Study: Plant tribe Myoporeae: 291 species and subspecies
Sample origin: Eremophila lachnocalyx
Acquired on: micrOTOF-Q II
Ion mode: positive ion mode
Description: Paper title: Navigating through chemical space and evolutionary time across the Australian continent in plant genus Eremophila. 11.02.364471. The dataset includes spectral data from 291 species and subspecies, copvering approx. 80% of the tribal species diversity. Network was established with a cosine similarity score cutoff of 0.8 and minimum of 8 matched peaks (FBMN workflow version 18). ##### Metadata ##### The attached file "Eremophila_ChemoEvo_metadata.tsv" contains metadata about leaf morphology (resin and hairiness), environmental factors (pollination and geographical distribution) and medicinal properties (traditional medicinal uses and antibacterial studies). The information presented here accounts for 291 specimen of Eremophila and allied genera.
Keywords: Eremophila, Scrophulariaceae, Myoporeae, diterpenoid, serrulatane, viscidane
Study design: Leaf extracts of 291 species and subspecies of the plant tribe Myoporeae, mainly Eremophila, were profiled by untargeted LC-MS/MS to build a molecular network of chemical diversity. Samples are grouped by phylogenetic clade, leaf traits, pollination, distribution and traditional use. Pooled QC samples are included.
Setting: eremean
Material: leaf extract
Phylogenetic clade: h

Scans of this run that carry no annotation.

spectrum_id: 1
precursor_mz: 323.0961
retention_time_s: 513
m_z: [89.0372,99.0376,111.0426,117.0312,137.0597,145.0296,145.0929,146.0324,149.0571,150.0626,163.0398,177.0551,177.1333,178.0589,235.1904,243.1187]
i: [0.02,0.02,0.03,0.02,0.02,0.18,0.02,0.02,0.02,0.02,0.02,1.00,0.02,0.17,0.02,0.01]

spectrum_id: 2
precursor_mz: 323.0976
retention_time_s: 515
m_z: [71.0095,111.0418,117.0320,137.0568,145.0276,146.0386,149.0558,163.0468,177.0547,178.0562,179.0584,231.0639]
i: [0.02,0.02,0.04,0.02,0.29,0.03,0.02,0.03,1.00,0.13,0.02,0.02]

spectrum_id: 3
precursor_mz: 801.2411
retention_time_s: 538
m_z: [163.0388,163.1278,177.0539,303.0778,305.1023,307.0670,309.0886,323.1172,325.0848,461.1476,461.1966,501.1318,502.1295,637.1820,647.2362,648.1806,648.8839]
i: [0.33,0.06,1.00,0.09,0.08,0.10,0.06,0.11,0.10,0.12,0.11,0.10,0.06,0.08,0.11,0.06,0.05]

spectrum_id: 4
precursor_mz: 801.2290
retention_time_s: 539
m_z: [163.0388,164.0397,177.0543,178.0532,303.0771,303.1207,309.0928,323.1032,323.1542,325.0848,339.1108,461.1081,461.1574,501.1234,502.1358,519.8037,647.1869,647.2611,647.3433]
i: [0.35,0.04,1.00,0.04,0.07,0.05,0.06,0.15,0.05,0.04,0.06,0.08,0.08,0.04,0.04,0.06,0.07,0.07,0.04]

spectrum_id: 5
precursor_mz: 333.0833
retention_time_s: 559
m_z: [96.0635,109.1139,136.0105,163.0352,163.0698,168.0071,177.0565,182.0187,183.0284,183.1152,184.0347,197.0445,197.1208,198.0499,199.0494,209.1615,232.0847,291.0827]
i: [0.05,0.06,0.05,0.21,0.06,0.10,0.12,0.26,0.48,0.07,0.06,1.00,0.05,0.18,0.06,0.05,0.04,0.04]

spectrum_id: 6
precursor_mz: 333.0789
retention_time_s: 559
m_z: [105.0786,136.0156,137.0577,145.0333,159.0758,163.0426,164.0107,164.0453,168.0038,177.0537,182.0190,183.0303,184.0350,197.0446,197.1209,198.0469]
i: [0.04,0.05,0.03,0.05,0.03,0.19,0.04,0.03,0.04,0.04,0.12,0.25,0.04,1.00,0.03,0.10]

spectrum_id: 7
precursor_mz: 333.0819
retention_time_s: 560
m_z: [121.1005,135.0464,136.0129,137.0614,145.0366,163.0393,164.0217,165.0076,168.0061,169.0080,177.0589,182.0183,183.0291,184.0325,197.0440,197.1725,198.0481,230.1329]
i: [0.03,0.03,0.05,0.03,0.03,0.13,0.04,0.03,0.11,0.02,0.04,0.15,0.43,0.05,1.00,0.04,0.09,0.02]

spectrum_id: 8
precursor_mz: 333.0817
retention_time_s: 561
m_z: [93.0487,133.0871,163.0378,164.0112,167.0769,168.0052,171.1091,177.0534,177.0900,182.0176,183.0288,183.0994,197.0453,198.0470,199.0490,219.0947,291.0851]
i: [0.02,0.02,0.19,0.10,0.03,0.10,0.03,0.08,0.03,0.08,0.23,0.02,1.00,0.12,0.04,0.02,0.02]

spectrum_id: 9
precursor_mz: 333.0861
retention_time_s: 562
m_z: [131.0821,163.0421,168.0059,177.0541,182.0198,183.0307,197.0435,198.0502,219.1378]
i: [0.05,0.22,0.08,0.09,0.17,0.19,1.00,0.13,0.05]

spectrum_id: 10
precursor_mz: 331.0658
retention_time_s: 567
m_z: [95.0851,197.0457,199.0697,259.2251,270.0486,286.0488,302.0378,315.0520,316.0577]
i: [0.42,0.82,0.24,0.24,0.58,0.19,0.33,0.86,1.00]

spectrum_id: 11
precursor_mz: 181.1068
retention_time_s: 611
m_z: [69.0327,70.0784,77.0367,79.0539,81.0697,91.0563,93.0697,95.0872,105.0684,107.0845,111.0450,119.0904,120.0857,121.0673,121.1011,135.0798,135.1184,136.1167,139.0771,145.0999,147.0797,163.1123]
i: [0.10,0.06,0.19,0.25,0.12,0.21,0.70,0.24,0.15,1.00,0.09,0.26,0.07,0.16,0.31,0.17,0.38,0.09,0.09,0.16,0.09,0.26]

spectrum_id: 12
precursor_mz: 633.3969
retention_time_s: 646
m_z: [119.0859,131.0877,145.0991,147.0782,147.1169,161.1312,191.1062,235.1342,243.1372,243.2103,253.1933,254.2087,257.1883,271.2054,272.2072,273.2014,289.2180,299.1958,300.2032,317.2092,318.2148,318.2753]
i: [0.10,0.04,0.07,0.05,0.06,0.04,0.06,0.05,0.05,0.07,0.16,0.04,0.04,1.00,0.31,0.04,0.05,0.25,0.06,0.68,0.13,0.04]

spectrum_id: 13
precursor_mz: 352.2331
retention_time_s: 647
m_z: [81.0686,109.1001,119.0852,123.1192,131.0832,133.1098,143.0843,145.1003,147.1145,159.1163,173.1309,189.1252,199.1487,201.1585,215.1432,229.1991,253.1916,257.1922,271.2048,272.2079,299.2002,317.2095]
i: [0.22,0.18,0.13,0.14,0.23,0.11,0.19,0.42,0.17,0.13,0.13,0.13,0.17,0.14,0.20,0.10,0.29,0.11,1.00,0.31,0.29,0.15]

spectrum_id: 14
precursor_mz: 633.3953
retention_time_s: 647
m_z: [119.0849,123.1185,131.0861,145.0997,147.1135,177.0882,189.0924,199.1483,215.1431,233.1492,243.1357,243.2124,253.1944,254.1976,257.1826,271.2060,272.2081,289.2178,299.1971,300.2047,317.2104,318.2143]
i: [0.10,0.03,0.05,0.08,0.05,0.03,0.03,0.05,0.04,0.04,0.04,0.06,0.13,0.03,0.04,1.00,0.22,0.05,0.30,0.05,0.90,0.17]

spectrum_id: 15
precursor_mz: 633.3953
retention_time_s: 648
m_z: [109.1024,119.0854,123.1166,131.0855,145.1033,147.1168,177.0942,197.1295,199.1512,215.1447,243.1398,243.2122,253.1961,254.1952,257.1852,271.2053,272.2097,289.2147,299.2004,300.2052,317.2106,318.2151]
i: [0.03,0.07,0.04,0.07,0.07,0.06,0.04,0.03,0.04,0.05,0.03,0.05,0.12,0.03,0.04,1.00,0.23,0.04,0.25,0.05,0.84,0.19]

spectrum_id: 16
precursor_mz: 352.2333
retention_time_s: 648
m_z: [69.0689,119.0847,123.1180,131.0863,145.1021,147.1158,159.1189,173.1331,187.1501,199.1485,201.1220,211.1492,215.1412,229.1893,243.2071,253.1968,254.1957,257.1927,271.2061,272.2089,299.2000,317.2109]
i: [0.11,0.16,0.13,0.36,0.23,0.12,0.16,0.11,0.10,0.17,0.10,0.12,0.17,0.14,0.20,0.23,0.10,0.11,1.00,0.24,0.17,0.29]

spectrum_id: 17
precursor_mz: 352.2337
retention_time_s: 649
m_z: [69.0692,95.0864,109.1017,119.0862,131.0873,133.1031,145.1009,147.0827,147.1157,159.1153,177.0906,189.1224,199.1488,201.1318,215.1400,243.2106,253.1952,257.1905,271.2064,272.2068,299.2002,317.2053]
i: [0.17,0.12,0.13,0.20,0.33,0.14,0.40,0.10,0.15,0.13,0.11,0.11,0.14,0.12,0.20,0.23,0.28,0.14,1.00,0.27,0.23,0.24]

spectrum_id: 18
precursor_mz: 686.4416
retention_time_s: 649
m_z: [271.2054,272.2108,299.1981,300.2014,317.2108,318.2134,319.2126,334.2346,352.2508,353.2581]
i: [0.17,0.02,0.02,0.02,1.00,0.20,0.03,0.02,0.09,0.02]

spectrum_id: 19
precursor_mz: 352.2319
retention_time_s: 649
m_z: [69.0701,109.0974,119.0839,123.1161,131.0851,135.0772,145.1032,147.0814,147.1140,159.1154,173.1320,197.1292,199.1509,215.1425,229.1969,243.2084,253.1947,257.1875,271.2057,272.2095,299.2032,317.2110]
i: [0.12,0.17,0.34,0.13,0.49,0.17,0.45,0.12,0.24,0.16,0.14,0.13,0.16,0.22,0.14,0.15,0.27,0.15,1.00,0.25,0.27,0.30]

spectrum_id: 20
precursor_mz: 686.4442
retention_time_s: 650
m_z: [235.1398,271.2051,272.2082,299.1988,317.2108,318.2123,319.2202,334.2322,352.2502,353.2472]
i: [0.01,0.15,0.03,0.05,1.00,0.18,0.03,0.02,0.09,0.03]

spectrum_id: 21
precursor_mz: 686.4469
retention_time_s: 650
m_z: [271.2038,272.2058,299.2066,317.2122,318.2166,319.2158,334.2400,335.2411,352.2433,353.2608]
i: [0.16,0.04,0.03,1.00,0.21,0.03,0.02,0.02,0.11,0.02]

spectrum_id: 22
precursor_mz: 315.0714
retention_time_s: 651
m_z: [69.0690,95.0850,109.1005,119.0856,131.0850,133.1002,145.1004,147.1168,159.1148,187.1491,197.1299,215.1421,243.2091,253.1939,254.0583,255.0631,271.2062,282.0515,283.0550,299.1987,300.0630,301.0697]
i: [0.10,0.05,0.07,0.07,0.34,0.08,0.13,0.05,0.06,0.09,0.08,0.08,0.12,0.10,0.41,0.05,0.29,1.00,0.20,0.10,0.49,0.09]

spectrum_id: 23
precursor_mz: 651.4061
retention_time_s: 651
m_z: [111.0862,131.0855,137.1690,145.1018,163.0668,175.0731,179.1110,187.1576,203.1389,215.1375,229.1881,243.2106,253.1996,271.2031,272.2115,273.2124,299.2024,300.2077,301.2127,317.2127,318.2141,335.2253]
i: [0.05,0.04,0.05,0.06,0.04,0.04,0.05,0.04,0.06,0.04,0.04,0.06,0.10,1.00,0.24,0.05,0.30,0.06,0.04,0.96,0.24,0.14]

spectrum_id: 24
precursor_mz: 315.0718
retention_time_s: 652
m_z: [69.0693,107.0850,109.1012,119.0853,131.0847,133.1004,145.1022,147.1171,159.1149,173.1308,187.1482,197.1338,243.2112,253.1948,254.0580,255.0592,271.2052,282.0522,283.0549,299.2033,300.0625,301.0682]
i: [0.09,0.07,0.09,0.14,0.40,0.07,0.15,0.07,0.08,0.09,0.11,0.08,0.08,0.09,0.46,0.07,0.33,1.00,0.18,0.10,0.70,0.09]

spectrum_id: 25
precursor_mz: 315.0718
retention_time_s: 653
m_z: [69.0710,109.1004,119.0854,123.1164,131.0866,133.1008,135.1153,143.0838,145.1024,147.1191,187.1466,197.1335,215.1436,243.2134,253.1974,254.0572,271.2054,282.0519,283.0524,299.1985,300.0616,301.0626]
i: [0.09,0.11,0.13,0.08,0.37,0.09,0.08,0.08,0.23,0.08,0.08,0.11,0.07,0.14,0.13,0.50,0.45,1.00,0.19,0.14,0.58,0.10]

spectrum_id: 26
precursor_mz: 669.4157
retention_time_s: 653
m_z: [119.0860,123.1177,179.1042,189.1281,191.1074,199.1430,215.1436,235.1370,243.2115,253.1957,253.2421,257.1882,271.2056,272.2104,273.2137,299.1997,300.2008,317.2102,318.2152,335.2207,335.2831,336.2180]
i: [0.06,0.02,0.02,0.02,0.03,0.02,0.03,0.03,0.04,0.08,0.03,0.04,0.79,0.14,0.02,0.27,0.10,1.00,0.22,0.08,0.03,0.03]

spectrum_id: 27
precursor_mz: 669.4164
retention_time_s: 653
m_z: [109.1009,119.0859,123.1159,131.0850,145.1039,147.1193,199.1516,215.1427,243.1421,243.2126,253.1948,254.1948,257.1870,261.1427,271.2043,272.2077,299.2016,300.2008,317.2108,318.2152,319.2128,335.2193]
i: [0.02,0.03,0.02,0.02,0.02,0.02,0.02,0.02,0.03,0.03,0.07,0.02,0.03,0.02,0.77,0.16,0.22,0.06,1.00,0.19,0.02,0.05]

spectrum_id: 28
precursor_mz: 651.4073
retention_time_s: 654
m_z: [119.0864,123.1165,131.0829,145.1013,147.1196,159.1160,177.0939,199.1437,233.1499,245.1540,253.1939,254.1964,255.2112,257.1896,271.2051,272.2063,283.2073,299.2014,300.2030,301.2151,317.2118,318.2148]
i: [0.05,0.05,0.05,0.05,0.05,0.04,0.05,0.09,0.06,0.04,0.09,0.04,0.12,0.06,0.82,0.18,0.07,0.22,0.05,0.18,1.00,0.16]

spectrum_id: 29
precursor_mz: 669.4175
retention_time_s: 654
m_z: [109.1030,119.0866,123.1172,145.1043,147.1201,191.1055,235.1377,243.2092,253.1935,257.1875,261.1460,271.2051,272.2081,273.2069,281.1888,289.2176,299.2006,300.2031,317.2111,318.2157,319.2147,335.2301]
i: [0.02,0.03,0.02,0.02,0.02,0.02,0.02,0.03,0.07,0.05,0.02,0.75,0.15,0.02,0.02,0.02,0.24,0.05,1.00,0.20,0.02,0.03]

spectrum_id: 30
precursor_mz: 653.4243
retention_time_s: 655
m_z: [109.1023,123.1177,145.0965,159.1172,189.0879,189.1240,193.1242,199.1477,233.1535,245.1541,253.1829,255.2051,271.2080,272.2140,283.2049,299.1993,300.2057,301.2192,302.2211,317.2105,318.2122,319.2098]
i: [0.09,0.08,0.07,0.08,0.08,0.07,0.07,0.08,0.15,0.08,0.07,0.20,0.84,0.15,0.13,0.40,0.08,0.64,0.11,1.00,0.31,0.07]

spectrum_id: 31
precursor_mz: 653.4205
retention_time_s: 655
m_z: [95.0854,109.1031,119.0856,145.1038,161.1334,173.1323,191.1056,213.1653,233.1545,245.1498,253.1959,255.2142,257.1829,271.2043,272.2068,283.2024,299.2018,300.2008,301.2129,302.2181,317.2112,318.2130]
i: [0.07,0.14,0.08,0.07,0.08,0.06,0.08,0.07,0.12,0.13,0.07,0.24,0.07,0.86,0.22,0.19,0.22,0.06,0.65,0.08,1.00,0.30]

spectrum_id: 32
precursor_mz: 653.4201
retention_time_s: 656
m_z: [109.1009,119.0833,123.1157,131.0843,137.1302,146.1075,161.1352,173.1323,245.1494,253.1961,255.2079,257.1892,271.2051,272.2085,283.2060,289.2195,299.1983,300.2025,301.2176,302.2161,317.2132,318.2159]
i: [0.09,0.06,0.08,0.13,0.07,0.06,0.09,0.08,0.12,0.11,0.28,0.08,0.84,0.18,0.15,0.07,0.28,0.10,0.64,0.09,1.00,0.34]

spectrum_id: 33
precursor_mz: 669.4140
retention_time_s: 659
m_z: [83.0855,119.0844,123.1177,131.0845,145.1003,189.1209,191.1030,199.1455,215.1451,217.1170,235.1381,243.1310,253.1954,257.1891,271.2056,272.2066,289.2144,299.2002,300.2057,317.2103,318.2121,319.2231]
i: [0.02,0.05,0.02,0.05,0.04,0.02,0.03,0.03,0.03,0.02,0.02,0.03,0.10,0.05,0.72,0.15,0.02,0.22,0.05,1.00,0.19,0.02]

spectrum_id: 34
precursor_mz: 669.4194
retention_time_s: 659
m_z: [119.0857,121.0980,131.0853,145.1003,147.1201,191.1056,215.1436,235.1312,243.2108,253.1939,254.1995,257.1873,271.2052,272.2089,273.2105,281.1862,299.2004,300.2049,317.2115,318.2122,319.2192,335.2218]
i: [0.04,0.02,0.03,0.04,0.02,0.02,0.04,0.04,0.04,0.10,0.03,0.08,0.85,0.17,0.03,0.02,0.27,0.04,1.00,0.20,0.03,0.03]

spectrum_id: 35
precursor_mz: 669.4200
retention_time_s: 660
m_z: [109.0997,119.0882,131.0870,137.1316,145.0999,147.1169,177.0926,215.1406,243.2137,253.1961,257.1887,261.1475,271.2061,272.2111,281.1899,289.2177,299.1999,300.2024,317.2112,318.2145,319.2278,335.2220]
i: [0.02,0.03,0.02,0.03,0.03,0.02,0.03,0.02,0.02,0.06,0.03,0.02,0.79,0.15,0.02,0.04,0.16,0.05,1.00,0.16,0.05,0.03]

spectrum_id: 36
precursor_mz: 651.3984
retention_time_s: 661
m_z: [131.0821,133.1033,137.1385,145.1008,150.1495,159.1146,171.1163,173.1443,215.1380,235.1272,243.2047,253.1994,255.2026,261.1640,271.2052,272.2054,273.2338,289.2175,299.2000,301.2152,317.2108,318.2122]
i: [0.06,0.05,0.07,0.09,0.05,0.10,0.06,0.05,0.10,0.06,0.15,0.09,0.06,0.05,1.00,0.19,0.05,0.06,0.19,0.13,0.96,0.15]

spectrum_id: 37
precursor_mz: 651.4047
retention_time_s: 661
m_z: [109.1030,119.0879,123.1241,137.1334,145.0991,147.1202,189.0962,233.1508,235.1386,243.1434,243.2122,253.1933,255.2028,259.1673,271.2044,272.2107,299.1935,300.1967,301.2163,317.2074,318.2125,335.2212]
i: [0.05,0.08,0.07,0.06,0.06,0.12,0.06,0.06,0.08,0.09,0.05,0.07,0.06,0.05,1.00,0.14,0.21,0.10,0.09,1.00,0.29,0.07]

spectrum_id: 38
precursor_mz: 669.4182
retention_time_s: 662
m_z: [109.1009,119.0848,131.0863,145.1007,177.0909,191.1063,199.1527,215.1416,235.1332,243.1614,253.1969,257.1925,261.1505,271.2055,272.2113,289.2131,299.1978,300.2079,317.2106,318.2139,319.2291,335.2204]
i: [0.03,0.03,0.04,0.04,0.03,0.02,0.03,0.02,0.03,0.03,0.07,0.04,0.02,0.82,0.17,0.03,0.20,0.04,1.00,0.18,0.06,0.05]

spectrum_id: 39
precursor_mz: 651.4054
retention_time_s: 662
m_z: [119.0866,121.0979,123.0835,123.1172,145.1010,181.0681,189.0804,253.2006,254.1834,257.1853,271.2048,272.2072,281.1871,283.1950,299.2003,300.1946,301.2164,317.2101,318.2119,319.2169,319.2844,593.2583]
i: [0.06,0.08,0.05,0.06,0.06,0.06,0.05,0.10,0.05,0.06,0.76,0.14,0.07,0.07,0.26,0.12,0.08,1.00,0.14,0.11,0.06,0.05]

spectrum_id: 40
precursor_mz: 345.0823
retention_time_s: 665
m_z: [284.0648,297.0391,302.0639,312.0645,313.0603,330.0755,331.0769,332.0758]
i: [0.50,0.15,0.15,0.88,0.32,1.00,0.34,0.13]

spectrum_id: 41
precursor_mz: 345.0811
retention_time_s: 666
m_z: [123.0813,149.0556,256.0521,284.0663,285.0629,285.1046,287.0858,312.0608,313.0630,316.0695,329.0732,330.0732,331.0757,331.1230]
i: [0.06,0.04,0.05,0.43,0.12,0.09,0.04,0.96,0.21,0.06,0.07,1.00,0.17,0.10]

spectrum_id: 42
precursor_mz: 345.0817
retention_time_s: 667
m_z: [256.0782,269.0397,284.0665,284.1440,285.0672,287.0526,301.0684,302.0757,312.0621,313.0675,313.1996,314.0664,315.0536,329.0720,330.0725,331.0774,332.0845]
i: [0.02,0.01,0.36,0.03,0.07,0.02,0.03,0.01,1.00,0.16,0.01,0.03,0.04,0.03,0.92,0.18,0.03]

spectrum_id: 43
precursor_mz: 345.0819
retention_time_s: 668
m_z: [148.0538,284.0668,285.0705,300.0751,301.0710,312.0619,313.0649,314.0664,315.0565,316.0508,329.0654,330.0728,331.0760,332.0820]
i: [0.02,0.38,0.06,0.02,0.02,1.00,0.17,0.03,0.03,0.02,0.03,0.85,0.16,0.02]

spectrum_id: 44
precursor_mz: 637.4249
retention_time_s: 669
m_z: [81.0682,95.0913,109.0989,123.1162,131.0850,143.0862,145.1220,161.1317,173.1325,189.0966,199.1514,213.1624,219.1293,231.1416,233.1545,245.1553,255.2097,256.2140,265.1951,283.2000,301.2161,302.2228]
i: [0.07,0.08,0.20,0.07,0.07,0.16,0.06,0.10,0.11,0.12,0.07,0.08,0.07,0.08,0.09,0.10,0.34,0.12,0.11,0.16,1.00,0.23]

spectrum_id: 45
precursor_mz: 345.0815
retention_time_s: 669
m_z: [256.0728,284.0668,285.0725,300.0642,301.0696,312.0631,313.0673,314.0706,315.0492,329.0652,330.0732,331.0749,332.0788]
i: [0.03,0.46,0.08,0.02,0.03,0.97,0.16,0.03,0.04,0.02,1.00,0.16,0.02]

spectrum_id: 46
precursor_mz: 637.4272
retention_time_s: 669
m_z: [95.0841,109.1021,123.1218,137.1306,143.0873,147.1217,159.1205,173.1327,179.1031,191.1085,200.1534,219.1348,233.1544,245.1541,255.2097,256.2095,265.1988,273.2254,283.2032,301.2143,302.2124,318.2181]
i: [0.15,0.13,0.14,0.15,0.08,0.07,0.12,0.11,0.12,0.09,0.06,0.13,0.21,0.13,0.42,0.10,0.11,0.06,0.27,1.00,0.26,0.06]

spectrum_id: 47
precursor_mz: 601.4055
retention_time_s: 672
m_z: [81.0700,109.1008,147.1169,149.1337,159.1162,161.1321,162.1330,179.1082,189.0899,193.1211,199.1547,213.1666,231.1376,245.1532,246.1579,255.2109,256.2134,265.1960,266.1956,283.2064,301.2158,302.2175]
i: [0.09,0.11,0.19,0.14,0.45,0.89,0.15,0.10,0.10,0.14,0.12,0.16,0.11,0.35,0.09,0.80,0.13,0.18,0.10,0.37,1.00,0.24]

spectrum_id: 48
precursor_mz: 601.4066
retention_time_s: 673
m_z: [81.0696,95.0846,107.0870,109.1007,121.0994,123.1170,147.1141,159.1172,161.1325,173.1309,179.1056,191.1047,199.1484,213.1624,245.1525,255.2091,256.2107,265.1946,283.2088,284.2030,301.2159,302.2193]
i: [0.08,0.08,0.10,0.16,0.10,0.12,0.18,0.47,1.00,0.13,0.09,0.10,0.10,0.08,0.28,0.62,0.14,0.21,0.36,0.08,0.84,0.24]

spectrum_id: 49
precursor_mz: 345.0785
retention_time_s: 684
m_z: [79.0534,159.1096,169.1277,173.1312,284.0617,287.0492,295.0563,295.1149,300.1231,311.0568,312.0632,313.0848,315.0505,329.0641,330.0731]
i: [0.13,0.13,0.17,0.19,0.32,0.28,0.23,0.15,0.19,0.24,1.00,0.15,0.27,0.64,0.68]

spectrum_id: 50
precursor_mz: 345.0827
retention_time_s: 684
m_z: [159.0940,161.0944,190.0101,256.1307,269.0428,269.0972,284.0689,285.0640,287.0555,288.0578,291.1898,295.0541,301.0733,302.0806,311.0471,312.0626,313.0640,314.0673,315.0519,329.0668,330.0717,331.0806]
i: [0.04,0.06,0.04,0.05,0.09,0.07,0.11,0.04,0.23,0.07,0.03,0.07,0.04,0.04,0.19,1.00,0.18,0.05,0.14,0.38,0.44,0.11]

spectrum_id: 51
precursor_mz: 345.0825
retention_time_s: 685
m_z: [156.0402,175.0363,197.2072,269.0526,283.0656,284.0683,285.0703,287.0562,288.0626,294.0587,295.0645,296.0818,300.0653,301.0663,311.0567,312.0623,313.0625,314.0717,315.0491,329.0674,330.0714,331.0836]
i: [0.04,0.03,0.04,0.06,0.04,0.17,0.04,0.31,0.07,0.04,0.24,0.08,0.04,0.05,0.20,1.00,0.26,0.05,0.17,0.52,0.81,0.10]

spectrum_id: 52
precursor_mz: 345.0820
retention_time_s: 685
m_z: [121.0267,254.0534,255.0681,269.0450,270.0503,283.0518,284.0702,287.0565,288.0669,295.0599,300.0554,301.0709,311.0516,312.0622,313.0658,314.0698,315.0508,316.0494,329.0632,330.0720,331.0734,332.0598]
i: [0.03,0.03,0.04,0.10,0.03,0.05,0.14,0.32,0.04,0.24,0.04,0.03,0.25,1.00,0.19,0.03,0.20,0.06,0.52,0.63,0.10,0.03]

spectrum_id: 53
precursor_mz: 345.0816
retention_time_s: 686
m_z: [183.0306,269.0418,284.0695,285.0714,287.0550,288.0612,294.0573,295.0578,296.0594,297.0472,298.0461,301.0658,311.0526,312.0605,313.0619,314.0552,315.0482,316.0676,329.0654,330.0735,331.0771,332.0753]
i: [0.03,0.08,0.19,0.03,0.32,0.07,0.03,0.17,0.03,0.03,0.03,0.04,0.23,1.00,0.15,0.03,0.20,0.03,0.52,0.68,0.12,0.03]

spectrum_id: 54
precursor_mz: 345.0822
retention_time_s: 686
m_z: [121.0278,255.0586,269.0467,283.0666,284.0661,287.0543,288.0580,295.0601,296.0677,297.0364,300.0573,301.0674,311.0552,312.0631,313.0688,314.0736,315.0511,316.0467,329.0652,330.0725,331.0766,332.0676]
i: [0.03,0.02,0.08,0.05,0.16,0.27,0.06,0.19,0.05,0.02,0.07,0.03,0.22,1.00,0.17,0.03,0.18,0.02,0.43,0.59,0.10,0.03]

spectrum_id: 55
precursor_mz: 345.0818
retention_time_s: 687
m_z: [121.0275,241.0545,266.0515,267.0651,269.0422,284.0677,285.0726,287.0552,288.0551,295.0613,296.0646,297.0392,300.0611,311.0522,312.0632,313.0658,314.0688,315.0527,316.0576,329.0652,330.0718,331.0761]
i: [0.03,0.02,0.03,0.03,0.12,0.19,0.02,0.31,0.06,0.18,0.06,0.03,0.04,0.27,1.00,0.19,0.03,0.16,0.04,0.51,0.63,0.12]

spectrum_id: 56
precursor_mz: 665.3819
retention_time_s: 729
m_z: [69.0316,191.1425,220.1520,255.1739,256.1803,269.1903,273.1768,287.2019,288.2033,297.1842,315.1958,315.3174,316.2026,317.1924,333.2073,334.2031,629.3522]
i: [0.06,0.05,0.05,0.46,0.08,0.14,0.27,0.10,0.05,0.10,0.85,0.06,0.26,0.06,1.00,0.21,0.07]

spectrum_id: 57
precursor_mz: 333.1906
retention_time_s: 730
m_z: [69.0327,81.0699,95.0860,97.0648,105.0682,109.1018,121.0648,125.0955,145.1005,159.0801,161.0961,171.0815,171.1134,173.0978,173.1279,185.0956,185.1331,187.1105,199.1111,201.1257,213.1255,255.1754]
i: [0.46,0.44,0.64,0.32,0.23,0.40,0.56,0.24,0.28,0.44,0.39,0.23,0.26,0.42,0.24,0.31,0.38,1.00,0.34,0.30,0.78,0.24]

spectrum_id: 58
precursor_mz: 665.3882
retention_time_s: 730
m_z: [147.0883,171.1357,211.1431,217.1643,241.1493,241.2206,243.1342,255.1151,255.1738,256.1698,269.1795,270.1913,273.1961,274.1931,287.2086,297.1771,315.1920,316.2084,333.2054,333.3122,334.2125,451.3602]
i: [0.05,0.05,0.07,0.05,0.07,0.05,0.05,0.06,0.46,0.09,0.06,0.05,0.21,0.06,0.13,0.10,0.95,0.12,1.00,0.07,0.15,0.05]

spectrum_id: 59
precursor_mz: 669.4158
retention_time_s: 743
m_z: [127.1123,175.1441,187.1146,253.1952,257.1855,271.2067,275.2043,289.2049,299.2042,317.2097,318.2085,335.2216,336.2223,337.2321,412.2758,517.3041,530.2787]
i: [0.05,0.04,0.05,0.04,0.17,0.06,0.24,0.05,0.19,1.00,0.20,0.98,0.21,0.04,0.05,0.04,0.04]

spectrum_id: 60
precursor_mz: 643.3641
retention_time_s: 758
m_z: [227.1364,231.1345,245.1587,253.1880,257.1928,271.2103,272.2061,273.1494,275.2004,281.1836,289.2170,291.1564,292.1602,299.2015,309.1716,310.1674,317.2115,318.2098,335.2180,607.3650,625.3712,626.3690]
i: [0.19,0.23,0.09,0.09,0.21,0.27,0.10,0.32,0.19,0.09,0.20,0.29,0.11,0.31,0.67,0.08,1.00,0.13,0.23,0.12,0.73,0.26]

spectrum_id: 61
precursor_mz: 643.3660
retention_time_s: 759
m_z: [199.1496,231.1342,245.1482,253.1866,257.1909,263.1669,271.2042,273.1452,274.1474,275.2031,275.2628,289.2387,291.1584,299.1968,309.1680,310.1670,317.2105,318.2145,335.2332,607.3543,625.3785,626.3688]
i: [0.13,0.32,0.13,0.14,0.27,0.18,0.67,0.55,0.11,0.21,0.11,0.17,0.51,0.33,0.83,0.22,1.00,0.21,0.20,0.27,0.73,0.23]

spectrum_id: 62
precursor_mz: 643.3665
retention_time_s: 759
m_z: [213.1212,231.1340,245.1507,249.1493,257.1895,271.2045,272.2085,273.1480,275.1999,289.2144,291.1624,292.1606,299.2002,309.1688,310.1755,317.2127,318.2119,335.2189,607.3676,608.3695,625.3687,626.3762]
i: [0.13,0.15,0.20,0.14,0.23,0.54,0.16,0.36,0.25,0.14,0.47,0.11,0.46,0.80,0.15,1.00,0.18,0.37,0.27,0.14,0.95,0.43]

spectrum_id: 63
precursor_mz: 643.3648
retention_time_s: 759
m_z: [231.1392,245.1531,253.1982,257.1922,261.1483,271.2048,272.2081,273.1453,274.1768,275.2014,291.1613,299.1988,309.1668,309.2408,310.1819,317.2099,318.2168,335.2193,589.3533,607.3544,625.3742,626.3704]
i: [0.11,0.18,0.10,0.16,0.10,0.48,0.10,0.41,0.11,0.27,0.84,0.42,0.88,0.11,0.13,1.00,0.19,0.30,0.12,0.16,0.68,0.43]
